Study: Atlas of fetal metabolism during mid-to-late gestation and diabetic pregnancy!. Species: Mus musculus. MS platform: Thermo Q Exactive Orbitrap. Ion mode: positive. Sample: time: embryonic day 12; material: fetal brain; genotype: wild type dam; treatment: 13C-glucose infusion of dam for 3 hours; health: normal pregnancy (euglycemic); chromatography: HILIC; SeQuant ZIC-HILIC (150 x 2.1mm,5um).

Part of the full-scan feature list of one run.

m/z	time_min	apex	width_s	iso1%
225.0896	12.51	1.6e4	29	-
348.0716	12.51	1.5e4	23	-
432.2555	12.51	1.5e4	19	-
128.0705	12.51	1.4e4	124	-
80.5183	12.51	1.2e4	16	-
171.0883	12.51	9.6e3	135	-
274.1754	12.51	9.2e3	81	-
188.0916	12.51	8.8e3	212	-
104.0825	12.51	8.4e3	138	-
264.1585	12.51	7.8e3	409	-
555.1454	12.56	2.2e5	23	19
212.0861	12.56	1.1e5	43	-
212.0548	12.56	5.5e4	26	-
385.0717	12.56	4.4e4	23	22
147.1010	12.56	3.9e4	36	-
147.1244	12.56	3.2e4	26	-
571.1184	12.56	2.4e4	16	-
855.1920	12.56	1.2e4	13	-
166.0494	12.56	1.1e4	62	-
468.2424	12.56	1.0e4	110	-
190.1436	12.56	8.0e3	33	-
422.0345	12.56	7.7e3	13	-
157.0856	12.56	7.3e3	116	-
250.0503	12.62	9.6e4	91	-
366.0397	12.62	9.0e4	32	-
174.1235	12.62	6.1e4	23	-
401.0492	12.62	2.7e4	29	-
212.1169	12.62	2.6e4	26	-
229.1540	12.62	2.4e4	32	-
423.0307	12.62	1.3e4	23	-
173.1282	12.62	1.2e4	500	-
464.0030	12.62	1.2e4	19	-
464.0170	12.62	1.1e4	29	-
170.1286	12.62	9.4e3	39	-
216.1227	12.62	7.7e3	29	-
128.1070	12.62	7.4e3	61	-
577.1270	12.62	6.9e3	16	-
388.0214	12.67	2.7e4	19	-
256.1749	12.67	8.6e3	88	-
188.9574	12.67	7.2e3	16	-
103.0869	12.73	6.5e3	43	-
245.1490	12.73	6.2e3	26	-
70.0648	12.78	2.4e4	13	-
158.1731	12.78	1.2e4	73	-
175.0897	12.84	1.5e5	297	7
218.1382	12.84	9.7e3	327	-
249.1956	12.84	9.2e3	70	-
216.0660	12.84	8.8e3	26	-
250.1796	12.84	7.7e3	232	-
354.2838	12.84	7.5e3	176	-
160.1078	12.84	7.5e3	155	-
462.1449	12.84	6.5e3	321	-
220.1816	12.89	1.0e4	608	-
175.1265	12.95	1.8e5	33	-
175.1249	12.95	1.6e5	36	-
175.1288	12.95	7.3e4	30	-
175.1496	12.95	6.4e4	26	-
70.0651	12.95	4.2e4	30	-
130.0974	12.95	2.6e4	36	-
253.0957	12.95	2.0e4	36	-
179.0901	12.95	1.4e4	27	-
157.1079	12.95	1.3e4	20	-
408.1872	12.95	1.0e4	20	-
200.1278	12.95	8.2e3	342	-
353.2060	12.95	7.3e3	57	-
73.0654	12.95	7.1e3	345	-
315.1488	12.95	5.9e3	23	-
175.1105	13.00	2.1e5	26	-
175.1816	13.00	2.1e5	20	8
386.2056	13.00	2.0e5	26	15
158.0921	13.00	1.5e5	36	7
219.0823	13.00	1.1e5	27	7
157.1697	13.00	1.0e5	72	-
175.1081	13.00	7.4e4	33	-
238.1142	13.00	5.5e4	23	-
219.1081	13.00	4.9e4	30	-
175.0854	13.00	4.4e4	23	-
237.0804	13.00	3.5e4	27	-
349.2294	13.00	3.5e4	20	-
371.2115	13.00	3.1e4	20	-
254.0916	13.00	3.0e4	23	-
295.0770	13.00	2.9e4	23	-
213.0742	13.00	2.6e4	23	-
178.1284	13.00	2.3e4	26	-
259.0748	13.00	1.7e4	23	-
235.0560	13.00	1.5e4	27	-
317.0589	13.00	1.2e4	23	-
73.0636	13.00	1.1e4	43	-
192.1670	13.00	9.7e3	155	-
164.1281	13.00	9.3e3	30	-
370.2324	13.00	8.1e3	30	-
178.9858	13.00	8.1e3	131	-
313.0743	13.00	7.8e3	13	-
392.2863	13.00	7.6e3	127	-
421.3209	13.00	7.5e3	46	-
182.1172	13.00	7.3e3	37	-
447.3454	13.00	7.1e3	53	-
124.0435	13.00	6.3e3	23	-
226.1793	13.00	6.0e3	26	-
175.1119	13.06	1.9e5	39	-
146.1649	13.06	6.8e4	523	-
175.1334	13.06	5.5e4	33	-
175.1028	13.06	5.4e4	23	-
175.0987	13.06	4.4e4	30	-
175.1310	13.06	4.0e4	33	-
391.0515	13.06	1.5e4	23	-
277.0725	13.06	1.3e4	20	-
218.9838	13.06	1.3e4	235	-
87.0788	13.06	1.2e4	23	-
186.1120	13.06	1.0e4	133	-
201.1592	13.06	9.5e3	104	-
483.9901	13.06	8.5e3	30	-
384.2199	13.06	8.2e3	40	-
185.1168	13.06	8.2e3	327	-
256.1745	13.06	8.2e3	348	-
317.0462	13.06	7.5e3	20	-
173.1166	13.06	6.8e3	341	-
164.0666	13.11	1.8e5	433	6
212.0140	13.11	8.8e4	36	-
255.0968	13.11	4.2e4	33	-
175.1517	13.11	3.5e4	27	-
175.1394	13.11	2.5e4	36	-
212.0748	13.11	1.7e4	61	-
125.0378	13.11	1.5e4	419	-
124.0411	13.11	1.4e4	435	-
710.2195	13.11	1.2e4	40	-
621.3164	13.11	1.1e4	44	-
180.1015	13.11	9.2e3	283	-
195.0647	13.11	9.1e3	265	-
143.0483	13.11	7.6e3	301	-
183.0976	13.11	7.3e3	65	-
288.2525	13.11	6.8e3	50	-
306.1804	13.11	6.7e3	47	-
99.0556	13.11	6.2e3	321	-
193.0014	13.11	6.1e3	177	-
175.1454	13.17	6.1e4	27	-
313.9824	13.17	1.2e4	81	-
354.0348	13.17	8.1e3	75	-
164.0083	13.17	7.2e3	17	-
137.0707	13.22	1.7e5	34	9
400.8863	13.22	1.3e4	75	-
158.9216	13.22	1.1e4	57	-
142.1225	13.22	6.4e3	50	-
336.9142	13.22	6.2e3	17	-
123.0403	13.28	1.1e5	506	-
166.0641	13.28	2.4e4	433	-
163.0326	13.28	2.1e4	311	-
220.9247	13.28	2.0e4	204	-
212.1174	13.28	1.7e4	36	-
202.1067	13.28	7.7e3	295	-
253.1468	13.28	5.7e3	308	-
212.1300	13.34	3.4e4	20	-
318.9378	13.34	9.3e3	180	-
176.9613	13.34	7.3e3	131	-
332.0527	13.34	6.9e3	75	-
190.9571	13.34	6.8e3	202	-
225.1224	13.34	6.5e3	274	-
203.0062	13.39	2.2e4	231	-
165.0672	13.39	1.9e4	406	-
275.0903	13.39	1.7e4	280	-
709.9330	13.39	1.6e4	27	-
391.9594	13.39	1.2e4	91	-
244.9323	13.39	8.7e3	92	-
180.9038	13.39	6.6e3	104	-
153.0907	13.39	5.3e3	271	-
185.1536	13.39	4.5e3	65	-
451.1182	13.45	5.5e4	17	22
189.1238	13.45	2.6e4	27	-
473.1003	13.45	2.6e4	20	-
252.1626	13.45	1.6e4	27	-
322.9093	13.45	1.3e4	152	-
396.9142	13.45	1.2e4	177	-
189.1222	13.45	1.2e4	17	-
223.9538	13.45	1.2e4	249	-
92.0710	13.45	6.8e3	194	-
136.9460	13.45	6.0e3	261	-
167.1064	13.45	6.0e3	305	-
157.0856	13.45	5.0e3	288	-
81.0452	13.45	4.7e3	63	-
352.9706	13.45	4.4e3	24	-
189.1606	13.50	2.8e4	20	-
400.2223	13.50	1.8e4	24	-
201.9725	13.50	1.2e4	138	-
290.0338	13.50	1.1e4	278	-
233.0981	13.50	1.0e4	17	-
330.2012	13.50	8.1e3	317	-
134.0446	13.50	6.8e3	301	-
150.0759	13.50	6.4e3	339	-
177.0544	13.50	6.1e3	305	-
232.1174	13.50	5.9e3	157	-
112.0507	13.50	5.6e3	225	-
190.1314	13.56	6.2e4	24	-
142.9479	13.56	5.6e4	235	-
144.1129	13.56	3.5e4	30	-
211.1164	13.56	2.8e4	27	-
118.0525	13.56	9.0e3	37	-
399.1433	13.56	7.4e3	191	-
145.0969	13.56	7.0e3	285	-
161.9985	13.56	6.9e3	174	-
242.9065	13.56	6.3e3	68	-
286.2005	13.56	4.9e3	137	-
189.1255	13.62	3.6e4	24	-
274.0562	13.62	1.6e4	294	-
217.9495	13.62	1.4e4	249	-
172.1076	13.62	9.1e3	20	-
239.9317	13.62	6.8e3	288	-
300.2008	13.62	5.0e3	17	-
164.0081	13.62	5.0e3	24	-
189.2037	13.67	4.7e4	27	-
189.1638	13.67	3.3e4	24	-
189.0631	13.67	2.6e4	20	-
242.9988	13.67	9.6e3	218	-
252.1298	13.67	7.7e3	20	-
309.1647	13.67	6.4e3	73	-
140.9588	13.67	5.3e3	27	-
170.0924	13.67	4.8e3	60	-
212.1762	13.73	8.1e4	81	-
171.1717	13.73	7.4e3	126	-
180.0862	13.73	7.4e3	298	-
221.0736	13.73	4.5e3	24	-
212.0599	13.79	5.5e4	55	-
212.1307	13.79	3.9e4	27	-
118.0724	13.79	7.6e3	100	-
84.0813	13.79	7.2e3	302	-
428.0354	13.79	4.4e3	25	-
204.0862	13.79	3.9e3	25	-
262.8875	13.84	7.3e4	28	-
284.8694	13.84	3.7e4	28	-
300.8431	13.84	7.9e3	21	-
469.0192	13.84	7.6e3	21	-
366.9095	13.84	7.4e3	21	-
104.0593	13.84	6.9e3	178	-
278.8612	13.84	6.9e3	14	-
473.9745	13.84	6.8e3	14	-
360.9052	13.84	6.3e3	17	-
171.0879	13.84	5.9e3	24	-
169.0857	13.84	5.4e3	161	-
422.8651	13.84	4.5e3	25	-
274.9585	13.90	7.8e4	28	-
279.9139	13.90	4.3e4	28	-
212.1349	13.90	1.7e4	58	-
306.8513	13.90	1.3e4	25	-
325.8956	13.90	1.1e4	28	-
342.2011	13.90	8.9e3	161	-
320.9272	13.90	6.6e3	17	-
490.8917	13.90	6.0e3	17	-
495.8471	13.90	5.8e3	14	-
709.7899	13.90	5.4e3	21	-
321.9124	13.90	5.0e3	72	-
104.0744	13.90	4.9e3	21	-
161.1281	13.90	4.4e3	32	-
212.0498	13.96	1.0e4	48	-
118.1003	13.96	7.4e3	199	-
104.0824	13.96	7.2e3	181	-
146.1173	13.96	5.7e3	274	-
137.9801	13.96	5.4e3	212	-
316.1608	13.96	5.3e3	57	-
182.1173	13.96	4.8e3	32	-
216.1591	13.96	4.6e3	147	-
143.0701	13.96	4.4e3	63	-
205.1180	14.02	4.4e3	42	-
104.0436	14.08	7.2e3	28	-
218.1017	14.08	4.0e3	35	-
118.0820	14.14	5.3e3	261	-
290.9047	14.14	5.2e3	81	-
135.0803	14.14	4.8e3	18	-
211.1690	14.14	4.2e3	28	-
83.0609	14.19	4.6e3	60	-
337.8980	14.26	1.3e5	25	-
354.9246	14.26	9.8e4	25	-
359.8800	14.26	3.7e4	25	-
342.8535	14.26	3.3e4	25	-
364.8353	14.26	3.1e4	25	-
400.8939	14.26	1.2e4	21	-
386.8169	14.26	9.4e3	25	-
405.8495	14.26	6.7e3	21	-
104.0672	14.32	5.0e3	109	-
156.1381	14.32	4.3e3	50	-
274.1754	14.37	5.9e3	123	-
171.0518	14.37	4.6e3	39	-
100.0246	14.37	3.6e3	25	-
169.0468	14.43	5.9e3	216	-
190.1435	14.43	4.4e3	89	-
194.1541	14.43	4.3e3	35	-
274.9304	14.49	6.4e3	141	-
171.0888	14.49	5.4e3	57	-
144.1381	14.49	4.4e3	43	-
212.0619	14.55	5.1e4	57	-
203.0524	14.55	5.1e3	137	-
213.1840	14.55	4.3e3	32	-
128.0818	14.55	3.9e3	53	-
261.1203	14.61	4.1e4	308	-
140.9588	14.61	5.6e3	78	-
103.0869	14.61	5.3e3	168	-
118.0907	14.61	4.9e3	57	-
161.0918	14.61	4.2e3	46	-
288.2524	14.61	3.6e3	39	-
277.0941	14.67	9.2e3	240	-
384.2199	14.67	4.8e3	14	-
246.2423	14.67	4.3e3	39	-
306.1804	14.67	3.9e3	43	-
439.8465	14.73	6.7e3	18	-
216.1228	14.73	4.9e3	244	-
212.0133	14.78	7.0e4	39	8
434.8908	14.78	2.2e4	25	-
118.0524	14.78	9.9e3	85	-
417.8642	14.78	9.3e3	28	-
497.8865	14.78	9.3e3	21	-
171.0537	14.78	6.8e3	64	-
174.1486	14.78	4.8e3	64	-
112.0759	14.78	4.7e3	126	-
104.0745	14.78	4.6e3	57	-
84.0448	14.78	3.9e3	60	-
200.2008	14.85	5.0e3	237	-
262.1233	14.85	4.9e3	81	-
118.0907	14.85	4.8e3	21	-
177.1482	14.90	3.9e3	42	-
331.9434	14.96	5.7e3	202	-
312.9991	14.96	5.4e3	78	-
124.0038	14.96	4.9e3	241	-
212.1775	15.02	6.1e4	39	-
194.0979	15.02	5.6e3	195	-
253.1794	15.08	6.5e3	278	-
427.9309	15.08	4.4e3	42	-
340.0279	15.08	4.3e3	116	-
170.1286	15.08	4.2e3	18	-
212.1349	15.14	1.2e4	43	-
196.1175	15.14	4.2e3	53	-
166.0496	15.14	4.0e3	49	-
245.0195	15.14	3.9e3	25	-
209.0685	15.20	3.7e4	251	-
332.0530	15.20	4.7e3	46	-
394.1881	15.20	4.2e3	39	-
213.1817	15.20	4.2e3	35	-
122.9698	15.20	4.1e3	88	-
212.0097	15.26	3.2e4	21	-
172.1693	15.26	4.7e3	92	-
212.0779	15.32	1.2e4	201	-
212.1370	15.37	1.5e4	105	-
120.1019	15.37	6.9e3	202	-
454.8681	15.37	6.8e3	261	-
356.0047	15.37	5.0e3	67	-
352.9199	15.37	5.0e3	25	-
355.9444	15.37	4.9e3	139	-
179.0102	15.37	4.9e3	164	-
213.0643	15.37	4.4e3	21	-
331.0013	15.37	4.4e3	88	-
145.1082	15.37	4.2e3	24	-
161.0918	15.37	3.7e3	31	-
193.0945	15.43	6.1e4	268	-
221.0736	15.43	4.2e3	17	-
122.0063	15.49	3.7e4	314	-
239.9635	15.49	6.9e3	268	-
183.0976	15.49	4.7e3	202	-
83.0608	15.49	4.2e3	25	-
306.1803	15.49	4.0e3	17	-
212.0603	15.55	5.8e4	73	-
291.0678	15.55	1.2e4	280	-
118.0525	15.55	8.7e3	94	-
104.0428	15.55	7.7e3	80	-
118.0726	15.55	7.4e3	143	-
171.0533	15.55	6.0e3	73	-
230.1743	15.55	4.1e3	89	-
284.2940	15.55	4.1e3	48	-
144.1381	15.55	4.0e3	28	-
212.1737	15.61	4.4e4	45	-
541.0416	15.61	4.6e3	81	-
384.2198	15.61	4.5e3	42	-
142.1225	15.67	5.4e3	116	-
536.8615	15.67	4.7e3	35	-
212.0498	15.72	1.3e4	77	-
212.1160	15.72	9.6e3	91	-
202.9174	15.72	4.8e3	146	-
118.0906	15.72	4.7e3	72	-
198.9429	15.72	4.0e3	28	-
313.9328	15.72	3.7e3	62	-
280.9831	15.79	9.9e3	267	-
82.0142	15.79	4.9e3	115	-
178.9027	15.79	4.3e3	90	-
240.9976	15.79	3.5e3	28	-
375.9361	15.84	2.5e4	267	-
437.9237	15.84	1.0e4	171	-
142.0516	15.90	5.4e3	90	-
172.1693	15.90	4.7e3	65	-
100.0246	15.90	3.8e3	17	-
130.0974	15.90	3.7e3	24	-
124.0437	15.90	3.5e3	24	-
212.1277	15.96	5.5e4	73	8
212.0575	15.96	2.8e4	24	-
240.0475	15.96	8.8e3	230	-
453.9015	15.96	8.1e3	213	-
212.0687	16.01	8.2e3	94	-
257.9667	16.01	7.8e3	202	-
197.0086	16.07	9.2e3	270	-
245.0194	16.07	4.8e3	117	-
304.9361	16.07	4.5e3	111	-
212.0632	16.13	4.8e4	24	-
247.9822	16.13	8.1e3	198	-
161.0498	16.13	4.3e3	111	-
347.9651	16.13	4.1e3	21	-
